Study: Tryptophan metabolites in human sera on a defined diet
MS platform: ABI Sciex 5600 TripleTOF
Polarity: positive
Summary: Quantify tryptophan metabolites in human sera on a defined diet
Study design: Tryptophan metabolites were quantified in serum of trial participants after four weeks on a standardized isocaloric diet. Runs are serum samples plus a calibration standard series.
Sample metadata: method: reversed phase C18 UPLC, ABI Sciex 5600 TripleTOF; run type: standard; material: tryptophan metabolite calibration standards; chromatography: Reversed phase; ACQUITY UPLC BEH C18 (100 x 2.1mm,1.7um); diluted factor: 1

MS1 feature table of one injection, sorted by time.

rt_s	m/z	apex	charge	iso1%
221	126.067	2.3e2	-	-
221	176.998	2.3e2	-	-
221	139.125	2.2e2	-	-
221	158.099	2.2e2	-	-
223	55.938	7.0e2	-	-
226	158.170	3.0e2	-	-
237	258.917	3.7e2	-	-
242	114.102	3.0e2	-	-
244	181.953	2.4e2	-	-
244	258.129	2.4e2	-	-
244	278.942	2.3e2	-	-
244	193.142	2.3e2	-	-
244	465.502	2.3e2	-	-
253	138.001	2.7e2	-	-
253	196.933	2.5e2	-	-
253	351.350	2.4e2	-	-
285	352.357	1.4e3	-	-
285	353.362	6.8e2	-	-
285	391.334	4.9e2	-	-
285	371.149	3.8e2	-	-
285	205.109	3.8e2	-	-
285	135.959	3.6e2	-	-
285	279.127	3.4e2	-	-
285	313.183	3.3e2	-	-
285	367.348	3.1e2	-	-
285	138.993	2.9e2	-	-
285	129.083	2.9e2	-	-
285	253.209	2.8e2	-	-
285	358.245	2.6e2	-	-
285	218.891	2.6e2	-	-
285	245.883	2.5e2	-	-
285	194.139	2.4e2	-	-
290	239.117	2.8e2	-	-
290	137.109	2.4e2	-	-
295	171.118	4.6e2	-	-
295	303.922	4.1e2	-	-
295	223.935	2.9e2	-	-
295	114.102	2.9e2	-	-
295	215.995	2.7e2	-	-
295	245.914	2.6e2	-	-
295	118.949	2.5e2	-	-
295	181.952	2.3e2	-	-
297	69.999	4.2e2	-	-
301	84.003	2.5e2	-	-
311	195.103	1.3e4	1	14
311	167.104	6.4e2	-	-
313	194.098	6.5e2	-	-
313	215.150	3.5e2	-	-
315	117.970	3.1e2	-	-
315	90.515	2.9e2	-	-
318	140.002	4.2e2	-	-
318	258.915	2.9e2	-	-
318	153.071	2.8e2	-	-
318	313.181	2.7e2	-	-
318	243.914	2.7e2	-	-
318	191.957	2.5e2	-	-
318	179.124	2.3e2	-	-
343	84.004	2.6e2	-	-
343	185.006	2.3e2	-	-
347	258.917	2.6e2	-	-
350	53.016	3.9e2	-	-
350	69.998	3.7e2	-	-
352	117.946	2.8e3	-	-
352	115.974	1.1e3	-	-
352	100.965	6.8e2	-	-
352	118.097	4.6e2	-	-
352	335.167	4.4e2	-	-
352	234.011	4.2e2	-	-
352	171.119	3.6e2	-	-
352	172.997	2.9e2	-	-
352	243.913	2.9e2	-	-
352	193.145	2.6e2	-	-
352	193.107	2.4e2	-	-
370	186.241	8.6e2	-	-
375	218.048	3.4e2	-	-
375	220.208	2.4e2	-	-
377	171.120	2.7e2	-	-
382	217.132	4.7e2	-	-
384	239.117	6.9e2	-	-
389	236.195	3.7e2	-	-
403	109.111	5.8e2	-	-
403	241.134	4.5e2	-	-
405	146.074	3.3e2	-	-
416	273.200	8.5e2	1	22
416	225.985	3.5e2	-	-
416	303.920	2.7e2	-	-
419	262.888	2.9e2	-	-
419	251.214	2.4e2	-	-
419	229.167	2.3e2	-	-
423	149.060	1.5e3	-	-
426	211.120	2.5e2	-	-
426	167.124	2.5e2	-	-
432	180.115	6.2e3	-	-
432	133.097	1.9e3	-	-
432	199.116	3.0e2	-	-
435	96.969	5.2e3	-	-
435	158.978	4.0e3	1	13
435	130.979	3.2e3	1	10
435	117.946	2.0e3	-	-
435	126.976	1.2e3	-	-
